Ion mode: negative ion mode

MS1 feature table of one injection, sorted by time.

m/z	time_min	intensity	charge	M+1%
270.865	11.53	9.1e0	-	-
201.893	11.55	7.6e0	-	-
104.929	11.55	3.0e0	-	-
102.953	11.58	8.4e0	-	-
144.891	11.60	1.7e1	-	-
187.882	11.60	7.1e0	-	-
476.278	11.61	2.0e1	-	-
596.290	11.61	1.2e1	-	-
140.898	11.63	1.5e1	-	-
486.293	11.63	4.1e0	-	-
113.928	11.63	3.0e0	-	-
104.929	11.67	3.0e0	-	-
134.894	11.68	9.1e0	-	-
114.933	11.68	8.1e0	-	-
219.826	11.68	6.1e0	-	-
136.892	11.73	1.3e1	-	-
146.904	11.75	1.3e1	-	-
178.840	11.75	1.3e1	-	-
143.897	11.75	1.2e1	-	-
309.167	11.75	5.1e0	-	-
144.888	11.77	2.5e1	-	-
117.923	11.77	1.3e1	-	-
145.902	11.77	8.3e0	-	-
496.724	11.77	3.0e0	-	-
102.937	11.78	2.2e1	-	-
308.776	11.78	3.0e0	-	-
297.150	11.80	1.8e1	-	-
485.286	11.84	1.8e1	-	-
270.862	11.84	1.5e1	-	-
118.925	11.84	6.1e0	-	-
167.971	11.84	6.1e0	-	-
159.890	11.85	2.4e1	-	-
158.890	11.89	2.0e1	-	-
117.927	11.90	1.8e1	-	-
199.841	11.90	5.1e0	-	-
101.933	11.90	5.1e0	-	-
127.934	11.90	4.1e0	-	-
308.776	11.90	3.0e0	-	-
146.898	11.92	1.7e1	-	-
340.864	11.92	8.0e0	-	-
